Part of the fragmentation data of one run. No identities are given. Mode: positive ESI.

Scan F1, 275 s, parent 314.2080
"MZ","Height"
"158.060","18"
"159.067","46"
"160.074","14"
"162.053","14"
"172.075","39"
"173.080","8"
"174.056","7"
"175.063","19"
"184.076","18"
"185.079","8"
"198.095","7"
"212.108","12"
"296.199","11"
"314.212","100"

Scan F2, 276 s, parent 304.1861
"MZ","Height"
"147.066","10"
"158.057","11"
"159.064","21"
"172.078","15"
"175.063","100"
"176.073","9"
"178.047","14"
"188.065","14"
"200.067","11"
"202.071","9"
"243.084","9"
"286.180","11"
"302.209","46"
"304.190","22"

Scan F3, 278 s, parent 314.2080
"MZ","Height"
"158.061","13"
"159.067","67"
"160.073","11"
"162.056","14"
"172.075","60"
"175.060","14"
"184.076","30"
"185.082","10"
"188.069","10"
"198.089","14"
"210.084","9"
"216.104","9"
"296.199","14"
"314.210","100"

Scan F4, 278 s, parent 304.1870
"MZ","Height"
"116.053","11"
"146.059","21"
"147.068","29"
"159.069","34"
"175.062","79"
"177.063","9"
"188.072","28"
"189.068","11"
"199.087","10"
"200.090","9"
"253.114","12"
"284.161","12"
"302.208","100"
"304.190","56"

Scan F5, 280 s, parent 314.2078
"MZ","Height"
"146.055","16"
"159.066","76"
"160.075","12"
"162.055","15"
"172.075","38"
"173.080","15"
"174.055","15"
"175.063","24"
"184.074","71"
"185.082","26"
"198.087","19"
"296.201","12"
"312.196","13"
"314.212","100"

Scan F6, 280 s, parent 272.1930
"MZ","Height"
"146.057","12"
"147.062","15"
"159.065","87"
"172.075","48"
"173.081","25"
"175.059","31"
"176.077","18"
"184.073","100"
"185.077","26"
"186.061","26"
"198.095","16"
"228.127","12"
"254.769","12"
"270.188","93"

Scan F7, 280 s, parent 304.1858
"MZ","Height"
"147.073","15"
"159.069","41"
"160.028","17"
"161.068","25"
"162.056","22"
"175.062","89"
"176.065","16"
"178.053","28"
"186.086","15"
"204.064","16"
"286.173","26"
"301.220","33"
"302.208","100"
"304.185","41"

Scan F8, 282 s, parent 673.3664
"MZ","Height"
"140.964","11"
"201.007","17"
"211.127","38"
"280.082","13"
"315.104","63"
"316.104","13"
"381.253","54"
"382.267","13"
"503.277","17"
"505.250","11"
"527.313","20"
"528.329","15"
"534.798","12"
"673.376","100"

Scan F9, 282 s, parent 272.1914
"MZ","Height"
"159.067","100"
"160.075","19"
"168.082","61"
"172.077","48"
"175.062","89"
"184.075","87"
"185.083","76"
"186.059","83"
"187.059","32"
"188.073","42"
"202.084","19"
"214.086","23"
"230.114","23"
"270.188","86"

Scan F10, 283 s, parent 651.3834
"MZ","Height"
"85.026","8"
"95.087","7"
"109.099","11"
"135.115","9"
"153.126","100"
"154.129","9"
"157.049","7"
"171.137","66"
"172.141","11"
"189.141","9"
"239.093","7"
"275.110","7"
"293.120","7"
"341.260","6"

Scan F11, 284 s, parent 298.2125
"MZ","Height"
"159.068","100"
"160.074","11"
"172.075","82"
"173.081","25"
"183.067","15"
"184.072","28"
"185.084","11"
"196.076","11"
"198.091","17"
"210.091","48"
"211.094","10"
"212.108","16"
"224.106","11"
"296.200","81"

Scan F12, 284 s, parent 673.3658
"MZ","Height"
"185.087","12"
"197.015","13"
"211.130","24"
"214.054","12"
"245.036","29"
"315.101","100"
"333.113","16"
"380.652","14"
"381.262","88"
"382.267","46"
"428.188","12"
"503.241","29"
"504.242","33"
"527.313","51"

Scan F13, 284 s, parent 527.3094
"MZ","Height"
"117.096","11"
"187.052","28"
"211.129","66"
"226.052","11"
"245.036","10"
"303.253","11"
"353.209","11"
"357.192","65"
"358.186","16"
"381.258","100"
"382.276","14"
"399.254","12"
"478.283","10"
"527.315","62"

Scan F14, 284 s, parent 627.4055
"MZ","Height"
"163.048","5"
"186.094","7"
"288.200","5"
"312.211","5"
"313.247","6"
"314.215","100"
"315.210","19"
"316.251","4"
"339.168","7"
"349.040","5"
"355.140","5"
"402.202","7"
"625.383","11"

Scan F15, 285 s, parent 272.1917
"MZ","Height"
"147.066","40"
"159.066","45"
"160.075","18"
"169.077","18"
"172.076","69"
"174.079","21"
"175.068","55"
"184.076","100"
"185.084","52"
"186.080","19"
"188.070","30"
"201.079","15"
"215.091","23"
"270.181","64"

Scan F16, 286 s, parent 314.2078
"MZ","Height"
"146.059","21"
"159.067","45"
"160.071","9"
"172.076","32"
"174.057","9"
"175.062","68"
"176.068","9"
"184.074","23"
"188.070","16"
"189.076","9"
"198.091","27"
"199.095","9"
"312.230","23"
"314.211","100"

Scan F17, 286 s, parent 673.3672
"MZ","Height"
"86.033","16"
"211.127","44"
"227.092","18"
"287.105","16"
"288.199","31"
"305.123","25"
"315.105","77"
"316.110","32"
"381.267","100"
"382.263","42"
"503.242","49"
"504.236","20"
"527.318","51"
"528.316","19"

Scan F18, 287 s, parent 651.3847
"MZ","Height"
"71.047","7"
"83.050","7"
"85.025","8"
"97.060","6"
"135.116","27"
"153.126","100"
"154.135","9"
"171.137","87"
"189.146","13"
"213.076","6"
"239.095","23"
"257.105","13"
"275.109","17"
"293.126","8"

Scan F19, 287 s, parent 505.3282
"MZ","Height"
"69.062","8"
"81.067","7"
"83.082","9"
"97.060","6"
"107.084","10"
"125.134","5"
"135.115","27"
"136.140","6"
"153.126","100"
"154.125","16"
"171.139","56"
"189.145","7"
"283.120","8"
"386.093","8"

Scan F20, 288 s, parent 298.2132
"MZ","Height"
"159.068","48"
"160.070","8"
"170.056","3"
"172.076","23"
"173.082","5"
"174.055","3"
"184.076","20"
"185.082","15"
"186.087","7"
"198.090","5"
"210.092","5"
"211.100","4"
"296.201","8"
"298.217","100"

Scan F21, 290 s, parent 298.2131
"MZ","Height"
"146.059","2"
"159.066","25"
"160.075","5"
"168.084","4"
"172.074","19"
"173.081","4"
"184.075","33"
"185.082","17"
"186.089","9"
"198.089","4"
"210.089","3"
"211.104","2"
"296.204","5"
"298.216","100"

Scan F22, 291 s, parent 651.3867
"MZ","Height"
"85.026","11"
"111.118","8"
"129.056","10"
"135.114","26"
"136.117","11"
"153.052","10"
"153.125","100"
"154.130","13"
"171.071","8"
"171.139","89"
"172.138","18"
"189.148","8"
"239.093","11"
"275.109","13"

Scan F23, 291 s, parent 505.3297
"MZ","Height"
"81.069","6"
"93.065","9"
"97.059","7"
"107.084","6"
"111.078","6"
"135.117","24"
"153.124","100"
"154.131","12"
"171.141","66"
"172.141","10"
"189.150","8"
"203.018","5"
"211.080","6"
"357.125","5"

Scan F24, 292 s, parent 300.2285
"MZ","Height"
"159.066","34"
"160.072","4"
"172.076","16"
"173.081","4"
"184.075","27"
"185.083","11"
"186.089","6"
"198.090","2"
"298.217","62"
"300.232","100"

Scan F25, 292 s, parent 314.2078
"MZ","Height"
"146.060","10"
"159.068","37"
"162.053","14"
"172.075","14"
"174.054","13"
"175.062","45"
"176.068","12"
"184.078","8"
"186.084","12"
"188.068","19"
"189.075","8"
"198.089","15"
"312.232","12"
"314.212","100"

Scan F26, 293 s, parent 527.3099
"MZ","Height"
"169.044","18"
"185.076","13"
"187.052","26"
"211.130","50"
"244.149","13"
"256.135","18"
"272.159","11"
"281.117","14"
"286.184","14"
"300.153","12"
"300.230","11"
"357.188","81"
"358.194","28"
"381.258","100"

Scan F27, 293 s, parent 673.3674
"MZ","Height"
"160.874","10"
"166.995","10"
"211.133","26"
"245.034","14"
"263.046","11"
"315.102","84"
"316.102","17"
"357.183","18"
"381.262","68"
"382.273","22"
"503.250","21"
"527.316","48"
"528.319","11"
"673.376","100"

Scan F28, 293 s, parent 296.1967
"MZ","Height"
"130.066","3"
"158.070","3"
"159.067","21"
"160.073","5"
"168.081","7"
"172.076","26"
"173.085","3"
"183.065","4"
"184.076","100"
"185.083","35"
"186.090","16"
"198.093","19"
"210.093","3"
"296.199","6"

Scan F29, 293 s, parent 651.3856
"MZ","Height"
"111.114","4"
"135.116","11"
"143.106","4"
"153.046","5"
"153.126","100"
"154.131","11"
"171.065","4"
"171.138","94"
"172.142","10"
"189.147","15"
"239.094","6"
"257.111","6"
"275.114","10"
"293.122","5"

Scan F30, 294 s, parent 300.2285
"MZ","Height"
"159.068","40"
"160.070","6"
"172.076","26"
"173.083","5"
"184.075","37"
"185.082","16"
"186.088","8"
"198.091","6"
"298.217","100"

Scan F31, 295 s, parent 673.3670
"MZ","Height"
"211.128","16"
"263.043","9"
"305.124","8"
"315.106","50"
"316.103","8"
"317.132","11"
"333.117","8"
"381.259","75"
"382.268","16"
"409.168","14"
"503.245","23"
"527.318","20"
"537.219","11"
"673.376","100"

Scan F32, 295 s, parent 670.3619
"MZ","Height"
"85.026","24"
"153.057","22"
"158.996","18"
"203.025","21"
"245.035","31"
"263.046","19"
"301.126","18"
"315.106","68"
"381.256","100"
"391.156","23"
"503.252","42"
"527.321","27"
"537.221","30"
"561.287","25"

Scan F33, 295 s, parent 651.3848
"MZ","Height"
"129.052","4"
"135.116","18"
"136.117","4"
"153.053","6"
"153.127","100"
"154.130","11"
"171.138","88"
"172.142","11"
"189.148","12"
"213.078","4"
"239.092","8"
"257.101","4"
"275.112","6"
"293.126","4"

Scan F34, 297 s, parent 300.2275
"MZ","Height"
"159.067","49"
"160.073","7"
"168.080","4"
"172.077","37"
"173.080","6"
"184.075","47"
"185.082","18"
"186.090","14"
"188.067","3"
"198.093","4"
"298.217","100"

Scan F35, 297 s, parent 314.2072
"MZ","Height"
"146.058","11"
"147.068","7"
"159.068","59"
"160.071","10"
"162.058","6"
"172.077","25"
"173.081","6"
"174.056","6"
"175.061","32"
"186.085","9"
"188.071","11"
"189.076","6"
"245.105","6"
"312.231","100"

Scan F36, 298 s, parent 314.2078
"MZ","Height"
"146.058","14"
"147.066","6"
"159.066","25"
"162.051","6"
"172.075","15"
"175.062","40"
"176.066","8"
"186.084","6"
"188.072","20"
"202.087","4"
"227.094","6"
"245.104","11"
"312.229","29"
"314.212","100"

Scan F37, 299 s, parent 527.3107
"MZ","Height"
"98.972","7"
"140.986","7"
"169.047","7"
"185.011","8"
"187.055","8"
"203.027","10"
"211.130","84"
"212.134","6"
"357.188","57"
"358.194","16"
"381.258","93"
"382.261","12"
"409.180","7"
"527.314","100"

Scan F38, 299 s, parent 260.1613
"MZ","Height"
"118.057","5"
"146.063","6"
"147.067","13"
"148.059","3"
"172.074","4"
"175.061","48"
"176.073","4"
"186.058","10"
"188.071","11"
"189.077","5"
"202.081","6"
"223.052","3"
"258.156","3"
"260.164","100"

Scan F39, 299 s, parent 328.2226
"MZ","Height"
"158.058","23"
"159.068","56"
"160.076","15"
"172.076","90"
"175.061","31"
"176.067","10"
"184.072","14"
"185.076","11"
"186.090","17"
"188.071","18"
"310.208","13"
"325.238","12"
"326.247","100"
"328.227","68"

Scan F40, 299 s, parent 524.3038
"MZ","Height"
"169.046","52"
"171.147","32"
"209.121","37"
"211.126","100"
"263.036","45"
"287.108","37"
"316.095","35"
"335.141","34"
"347.125","30"
"357.189","63"
"381.266","97"
"391.158","55"
"392.166","33"
"481.760","43"

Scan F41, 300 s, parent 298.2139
"MZ","Height"
"159.068","76"
"160.073","6"
"168.082","13"
"172.076","44"
"173.082","6"
"184.076","100"
"185.082","55"
"186.090","18"
"187.096","3"
"198.092","14"

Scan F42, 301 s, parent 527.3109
"MZ","Height"
"169.046","10"
"187.053","19"
"211.130","96"
"212.125","15"
"263.114","9"
"269.097","12"
"286.174","12"
"300.220","19"
"331.139","10"
"357.190","71"
"358.192","9"
"381.258","100"
"382.255","18"
"415.241","11"

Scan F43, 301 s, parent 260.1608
"MZ","Height"
"132.043","9"
"146.054","19"
"147.060","8"
"159.059","7"
"160.067","8"
"175.061","100"
"176.068","20"
"186.053","17"
"187.061","6"
"188.070","17"
"190.089","7"
"200.069","8"
"201.125","5"
"258.154","7"

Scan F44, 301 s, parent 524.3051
"MZ","Height"
"85.025","55"
"153.129","39"
"191.022","31"
"200.998","26"
"203.091","50"
"211.129","63"
"214.110","27"
"263.051","25"
"263.119","45"
"357.190","100"
"381.267","97"
"397.224","24"
"409.177","36"
"434.038","25"

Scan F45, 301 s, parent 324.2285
"MZ","Height"
"146.059","10"
"159.067","62"
"161.076","10"
"172.076","100"
"173.079","15"
"174.086","10"
"183.072","10"
"184.076","56"
"185.082","49"
"190.030","14"
"198.090","45"
"199.103","12"
"210.089","17"
"322.096","11"

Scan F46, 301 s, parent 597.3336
"MZ","Height"
"85.025","4"
"153.127","5"
"167.003","5"
"245.026","5"
"269.108","6"
"298.218","78"
"299.224","20"
"300.232","100"
"301.236","8"
"314.211","6"
"317.189","6"
"346.188","5"
"562.295","5"
"595.384","7"

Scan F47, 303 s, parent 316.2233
"MZ","Height"
"158.059","11"
"159.067","100"
"160.071","9"
"162.055","34"
"172.077","25"
"173.082","6"
"174.057","6"
"175.061","45"
"176.070","10"
"186.089","23"
"188.070","18"
"200.107","6"
"298.215","16"
"314.212","91"

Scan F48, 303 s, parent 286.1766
"MZ","Height"
"146.062","15"
"147.067","19"
"159.069","4"
"174.055","10"
"175.062","91"
"176.072","9"
"186.054","100"
"187.057","9"
"188.070","25"
"189.074","7"
"200.069","5"
"201.076","6"
"202.084","13"
"214.088","3"

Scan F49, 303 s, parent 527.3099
"MZ","Height"
"211.130","94"
"245.033","9"
"263.044","10"
"263.118","11"
"299.117","8"
"331.140","8"
"339.192","8"
"355.204","8"
"357.188","100"
"358.196","11"
"373.230","7"
"381.260","80"
"382.262","30"
"409.172","7"

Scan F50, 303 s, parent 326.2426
"MZ","Height"
"159.067","21"
"160.073","6"
"172.076","46"
"173.080","6"
"183.066","4"
"184.074","15"
"185.081","6"
"186.095","7"
"198.093","18"
"199.098","6"
"225.105","2"
"240.142","2"
"324.233","52"
"326.247","100"

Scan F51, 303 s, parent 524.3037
"MZ","Height"
"153.127","20"
"161.004","20"
"211.131","58"
"245.031","18"
"245.104","16"
"263.041","23"
"263.125","17"
"269.111","20"
"299.122","19"
"305.126","32"
"317.132","16"
"357.189","48"
"381.260","100"
"415.232","24"

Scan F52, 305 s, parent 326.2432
"MZ","Height"
"158.057","2"
"159.068","16"
"160.073","5"
"172.075","34"
"173.081","8"
"184.078","9"
"185.083","7"
"186.092","3"
"190.032","3"
"198.091","17"
"199.099","3"
"225.114","4"
"324.232","38"
"326.248","100"

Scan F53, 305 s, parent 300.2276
"MZ","Height"
"146.057","5"
"159.070","29"
"160.073","10"
"172.075","23"
"175.064","3"
"184.076","27"
"185.086","15"
"186.084","8"
"201.008","3"
"214.087","3"
"228.137","3"
"294.876","3"
"298.218","60"
"300.232","100"

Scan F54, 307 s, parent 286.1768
"MZ","Height"
"146.057","9"
"147.065","10"
"159.068","5"
"174.055","10"
"175.061","60"
"176.069","7"
"184.074","5"
"186.054","74"
"187.055","12"
"188.069","17"
"189.078","6"
"201.072","4"
"202.085","8"
"286.180","100"

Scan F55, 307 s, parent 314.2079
"MZ","Height"
"146.058","13"
"159.068","17"
"174.053","7"
"175.062","64"
"176.067","7"
"186.053","13"
"188.070","19"
"189.072","9"
"203.085","10"
"209.090","6"
"227.093","12"
"228.102","7"
"245.105","22"
"314.211","100"

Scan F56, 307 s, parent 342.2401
"MZ","Height"
"132.997","6"
"135.115","8"
"145.065","6"
"159.065","26"
"172.076","29"
"185.083","6"
"186.086","9"
"210.091","7"
"212.109","7"
"223.091","6"
"224.101","6"
"240.132","6"
"324.224","12"
"342.244","100"

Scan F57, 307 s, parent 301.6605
"MZ","Height"
"158.972","15"
"159.066","100"
"160.071","22"
"172.074","82"
"173.076","36"
"175.062","64"
"176.064","15"
"177.076","16"
"184.071","17"
"185.084","22"
"186.090","22"
"188.075","29"
"270.186","15"
"299.223","37"

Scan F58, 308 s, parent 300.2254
"MZ","Height"
"137.064","14"
"159.067","86"
"172.078","73"
"175.063","24"
"184.074","54"
"185.082","22"
"185.912","13"
"186.088","36"
"198.090","13"
"200.060","13"
"243.085","12"
"245.106","15"
"298.217","100"
"298.349","12"

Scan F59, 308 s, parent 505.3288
"MZ","Height"
"93.071","3"
"107.084","9"
"135.115","23"
"153.127","100"
"154.130","6"
"171.137","62"
"172.141","4"

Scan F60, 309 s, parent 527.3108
"MZ","Height"
"140.987","8"
"187.056","13"
"203.018","7"
"209.078","8"
"211.129","71"
"260.159","8"
"305.122","9"
"357.186","70"
"358.184","18"
"373.223","10"
"381.261","100"
"382.264","29"
"409.168","8"
"411.210","13"

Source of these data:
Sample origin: Pseudomonas aeruginosa
Mass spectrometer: microTOF LC
Sample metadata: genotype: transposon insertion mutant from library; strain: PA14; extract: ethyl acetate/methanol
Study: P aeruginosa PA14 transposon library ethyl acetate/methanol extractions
